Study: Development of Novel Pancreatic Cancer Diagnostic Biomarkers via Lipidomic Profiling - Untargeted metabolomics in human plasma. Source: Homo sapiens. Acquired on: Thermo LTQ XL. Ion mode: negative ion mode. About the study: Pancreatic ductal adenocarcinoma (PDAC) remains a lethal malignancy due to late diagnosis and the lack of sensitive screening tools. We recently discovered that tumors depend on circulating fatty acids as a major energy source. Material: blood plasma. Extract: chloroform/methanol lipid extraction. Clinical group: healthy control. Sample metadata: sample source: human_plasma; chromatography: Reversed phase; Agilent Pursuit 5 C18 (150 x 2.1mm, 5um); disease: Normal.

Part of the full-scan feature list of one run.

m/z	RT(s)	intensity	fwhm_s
91.004	3	1.4e6	3
91.004	28	4.5e5	6
162.982	28	8.0e4	2
91.004	41	3.4e5	7
91.004	49	3.8e5	3
162.982	49	6.3e4	3
91.004	54	3.7e5	2
89.024	54	8.1e4	31
162.982	57	6.3e4	9
160.842	63	8.7e5	4
162.839	63	8.5e5	4
197.807	63	4.5e5	3
164.836	63	2.9e5	2
154.897	63	2.3e5	2
199.804	63	2.2e5	2
156.895	63	1.6e5	2
94.925	66	1.0e6	7
152.883	66	9.4e5	5
150.886	66	9.2e5	5
268.800	66	8.2e5	3
210.842	66	5.8e5	4
270.797	66	5.5e5	3
266.803	66	5.2e5	3
208.845	66	4.6e5	4
154.881	66	2.7e5	5
212.839	66	2.5e5	2
96.922	66	2.0e5	4
215.032	66	2.9e6	9
217.029	66	9.1e5	9
278.829	67	2.3e5	3
92.928	67	9.7e5	9
160.915	68	3.3e5	8
218.873	68	2.7e5	7
220.870	68	2.7e5	7
162.912	68	2.4e5	6
230.899	69	2.0e5	8
228.902	71	3.1e5	11
179.056	71	1.0e6	11
170.944	71	3.7e5	11
102.957	72	1.6e6	12
225.061	72	9.1e5	12
104.954	72	5.6e5	12
91.004	74	5.2e5	6
89.024	74	4.8e5	11
112.985	75	3.0e6	8
180.972	75	5.5e5	7
157.011	75	5.0e5	9
238.931	75	4.8e5	9
248.959	75	4.7e5	5
306.918	75	2.5e5	4
296.889	75	1.8e5	7
146.983	79	4.5e5	10
269.087	79	3.9e5	13
187.041	79	3.1e5	3
160.915	79	1.6e5	3
148.980	79	1.5e5	2
220.870	79	1.3e5	2
167.021	80	1.9e5	4
268.800	81	2.2e5	15
270.797	81	1.4e5	5
266.803	81	1.3e5	6
152.883	81	2.9e5	17
210.841	81	1.8e5	16
208.844	81	1.3e5	10
150.886	82	2.8e5	18
367.157	83	3.7e5	3
129.055	84	4.4e5	6
197.807	85	4.8e5	27
195.810	85	3.6e5	27
160.842	87	9.4e5	27
162.839	87	8.5e5	29
164.836	87	2.8e5	20
199.804	87	2.4e5	27
369.172	88	1.8e5	9
164.854	106	1.7e5	4
410.220	106	2.0e6	13
374.243	106	3.4e5	8
420.249	107	2.5e6	9
239.091	110	1.5e5	4
164.836	110	1.2e5	5
257.818	113	1.0e5	9
164.909	115	1.2e5	4
255.821	115	1.0e5	9
150.886	115	1.0e5	20
129.055	124	6.3e4	6
293.174	126	1.1e6	8
191.107	126	3.1e5	8
329.151	126	2.7e5	7
351.133	126	1.6e5	7
361.161	126	1.1e5	6
91.004	128	3.6e5	9
164.927	128	1.3e5	48
160.915	128	7.7e4	29
104.954	130	1.9e5	83
89.024	130	1.1e5	13
391.242	134	6.4e4	4
390.238	136	3.1e5	8
426.215	136	1.7e5	8
232.914	137	5.9e4	31
296.889	149	5.6e4	11
129.056	149	5.1e4	6
228.902	150	9.9e4	58
91.004	154	4.9e5	2
238.931	154	2.4e5	54
170.944	154	1.9e5	66
242.942	154	1.3e5	56
481.278	159	5.2e4	4
212.978	162	3.5e5	89
91.004	162	2.8e5	2
174.955	162	2.3e5	66
168.989	162	1.8e5	124
265.147	162	1.3e5	7
154.974	162	8.5e4	58
162.982	162	8.2e4	46
296.889	162	5.5e4	17
112.985	163	1.5e6	53
240.928	163	6.9e4	36
233.154	166	8.5e4	7
91.004	169	4.2e5	2
180.972	169	3.9e5	45
306.918	169	1.2e5	43
157.011	169	6.1e4	13
406.233	172	5.0e4	3
239.066	178	6.0e4	3
91.004	181	2.3e5	4
311.167	181	7.6e4	11
391.295	190	4.3e6	7
427.271	190	6.0e5	6
459.282	190	3.4e5	8
449.253	190	1.5e5	8
170.944	193	7.1e4	24
293.178	196	1.2e5	7
250.144	197	9.1e5	5
325.183	197	8.7e4	11
242.942	197	6.9e4	28
306.918	199	6.8e4	29
323.170	203	3.1e5	5
313.141	203	1.7e5	5
277.165	203	9.0e4	5
315.138	203	6.4e4	4
240.928	207	3.9e4	9
248.959	207	2.9e5	36
316.947	207	1.4e5	35
339.198	207	9.9e4	10
321.209	208	1.0e5	6
384.933	208	5.1e4	27
162.982	209	3.9e4	14
485.280	211	4.4e4	15
512.297	215	2.4e5	5
586.312	215	1.2e5	5
562.313	218	7.4e4	5
321.209	220	5.0e4	5
473.281	223	2.9e5	6
378.240	223	1.0e5	5
538.313	223	3.8e5	6
157.011	224	4.0e4	29
249.148	228	1.1e5	5
349.240	230	2.0e5	5
612.328	230	1.6e5	5
588.327	231	3.8e5	5
524.276	231	1.8e5	5
526.312	231	5.9e4	4
500.275	232	1.5e5	5
564.328	233	1.7e6	5
785.648	233	3.9e4	3
218.971	233	3.6e4	7
554.300	234	7.1e4	5
632.315	234	7.1e4	5
476.276	235	2.6e5	5
346.176	237	5.0e4	3
379.232	239	9.4e4	5
608.315	239	8.5e4	10
157.011	240	4.1e4	8
102.957	240	3.2e4	5
248.959	241	1.1e5	7
316.946	241	5.2e4	6
590.344	242	1.3e5	5
566.344	243	1.2e5	4
530.299	245	1.1e5	8
154.974	245	7.6e4	8
250.144	245	2.5e4	4
540.328	245	4.1e6	7
480.308	245	6.2e4	6
128.975	245	4.1e4	4
452.276	246	1.9e5	5
532.296	246	3.3e4	6
531.303	247	3.0e4	5
339.231	249	1.1e5	4
297.242	251	6.7e4	4
218.971	251	4.2e4	12
566.343	251	1.4e6	5
556.315	251	6.3e4	5
478.292	252	1.4e5	5
634.331	252	7.5e4	5
301.216	253	7.8e4	4
271.227	254	3.8e5	5
339.214	255	8.1e4	4
524.334	257	1.3e5	5
436.281	257	9.4e4	4
465.339	258	7.6e4	8
157.011	259	4.4e4	14
297.242	259	3.8e4	3
554.344	260	1.2e5	6
384.934	262	4.1e4	8
112.985	262	7.9e5	20
248.959	262	2.5e5	17
180.972	262	1.9e5	18
316.947	262	1.2e5	11
102.957	262	7.2e4	16
238.931	262	4.5e4	10
154.974	262	2.8e4	7
526.349	263	1.1e5	5
479.354	264	9.9e4	9
735.578	264	5.8e4	8
327.232	265	9.0e5	4
395.219	265	1.6e5	4
745.607	266	9.7e4	9
509.328	266	4.7e4	3
303.232	270	1.7e5	6
659.547	270	7.4e4	7
465.302	271	1.4e6	5
359.290	271	1.3e5	3
396.216	271	1.3e5	4
493.370	271	1.1e5	4
669.576	271	9.9e4	10
299.258	272	9.8e4	2
636.346	272	7.2e4	8
279.232	272	3.7e5	4
389.207	272	1.3e5	4
568.359	273	1.0e6	7
480.307	273	3.6e5	4
363.208	273	2.5e5	3
453.205	273	1.2e5	2
329.247	273	6.7e4	3
157.011	280	3.9e4	8
102.957	280	6.3e4	8
313.237	280	2.6e4	3
162.982	282	2.3e4	7
299.258	284	1.5e5	5
464.312	285	1.7e5	5
441.393	286	1.7e5	4
365.207	286	8.9e4	4
580.337	286	7.4e4	3
297.242	286	7.2e4	4
174.955	286	4.3e4	12
255.232	286	9.3e4	4
521.401	286	6.0e4	6
339.208	287	4.8e4	2
248.959	288	5.6e5	13
180.972	288	4.5e5	13
316.947	288	3.1e5	13
384.934	288	1.3e5	13
327.289	288	1.0e5	6
293.174	288	4.7e4	12
447.346	288	4.3e4	5
154.974	288	3.7e4	4
409.367	291	4.5e4	3
281.247	291	3.3e5	5
421.367	291	5.1e4	3
365.224	291	5.0e4	4
112.985	292	1.6e6	14
391.223	292	8.3e4	5
425.362	292	4.5e4	3
297.242	293	4.9e4	3
397.367	293	1.3e5	4
393.276	293	9.6e4	10
334.250	294	1.9e5	4
336.248	294	6.2e4	3
344.279	295	1.2e5	6
394.272	295	4.7e4	3
404.300	296	5.9e4	3
154.974	298	3.0e4	6
102.957	299	8.7e4	12
377.292	300	1.7e5	6
387.321	300	1.6e5	5
379.290	300	6.0e4	4
306.918	300	3.6e4	6
238.931	300	4.8e4	18
299.233	301	8.9e4	5
346.175	302	1.2e6	6
564.341	302	8.2e5	6
857.514	303	8.1e4	6
465.302	304	2.4e4	9
409.309	306	5.0e4	4
833.514	306	5.0e4	6
411.382	306	5.0e4	4
306.918	309	2.3e4	9
859.530	311	1.8e4	5
430.352	313	4.3e4	4
218.971	314	1.8e4	5
491.338	316	9.0e4	3
129.975	317	2.3e4	11
411.382	318	2.9e4	3
283.263	320	1.7e5	4
393.238	320	9.5e4	7
370.277	321	6.6e4	7
835.530	321	5.1e4	7
367.239	321	1.1e5	6
353.304	322	1.0e5	5
457.236	323	3.7e4	2
282.969	323	4.4e4	7
192.972	324	3.9e4	6
885.544	325	3.5e5	8
115.151	325	4.5e4	9
145.739	325	3.8e4	4
172.966	325	2.8e4	7
465.302	325	2.6e4	7
293.174	326	6.8e4	16
343.993	327	9.8e4	30
887.550	327	5.5e4	7
218.971	327	4.1e4	8
162.982	327	3.1e4	110
139.007	328	5.7e4	16
861.545	329	8.7e4	10
129.055	329	3.0e4	4
157.011	330	6.6e4	5
129.975	330	2.8e4	3
327.263	332	2.4e5	4
118.992	336	1.7e4	21
887.559	340	3.5e4	13
293.174	346	2.0e4	5
218.971	346	1.5e4	10
113.989	348	1.9e4	27
863.561	350	2.2e4	11
129.975	351	2.1e4	28
446.374	352	1.6e4	6
102.957	353	5.1e4	27
104.954	353	1.6e4	11
170.944	355	1.6e4	22
384.933	356	4.8e4	26
452.921	357	2.1e4	15
248.959	358	2.5e5	34
180.972	358	1.9e5	37
316.946	358	1.3e5	28
729.610	358	4.7e4	6
306.918	358	2.5e4	23
238.931	358	3.4e4	27
709.643	359	1.6e4	3
719.530	363	1.2e5	6
787.517	363	2.0e4	5
653.580	365	3.2e4	7
91.004	369	2.0e4	12
118.992	369	2.0e4	66
128.975	369	1.8e4	6
250.144	369	1.3e4	4
745.546	370	1.4e5	8
813.533	371	2.2e4	8
238.931	375	1.7e4	14
316.946	376	7.5e4	17
306.918	376	9.6e3	7
384.934	377	2.4e4	17
906.611	380	1.1e4	3
580.492	381	1.4e4	4
250.144	382	1.0e4	9
733.547	383	4.8e4	7
774.524	383	1.6e4	6
113.989	384	1.4e4	18
139.006	387	1.0e4	13
800.540	388	3.0e4	7
850.555	391	1.2e4	10
154.974	394	1.1e5	13
824.539	394	8.7e4	9
110.984	394	3.8e4	14
128.974	394	3.2e4	8
218.971	394	2.8e4	15
250.144	394	2.3e4	12
172.966	394	1.9e4	16
826.555	399	3.8e4	5
815.548	401	1.2e4	7
747.562	404	2.2e5	8
115.164	405	6.4e3	7
737.533	406	6.7e3	6
850.556	411	6.5e4	8
773.577	414	1.5e4	6
218.971	414	8.2e3	5
776.540	415	1.6e4	6
826.555	419	8.2e4	8
582.507	421	2.4e4	8
128.974	422	9.1e4	5
102.975	422	7.4e4	5
250.144	422	2.2e4	13
91.004	422	2.1e4	4
852.571	424	8.1e3	8
802.555	430	1.0e5	13
746.509	435	7.2e3	5
828.571	437	4.8e4	19
852.571	441	1.6e4	5
810.560	441	1.3e4	4
218.971	442	1.6e4	11
172.966	442	1.1e4	8
102.975	443	2.4e4	5
722.509	446	1.6e5	5
469.323	447	5.1e4	9
112.985	449	2.8e6	7
140.994	449	1.3e5	10
129.975	449	3.1e4	4
748.525	450	2.9e5	7
495.322	451	8.5e4	9
180.973	451	9.2e4	7
248.959	451	4.5e4	7
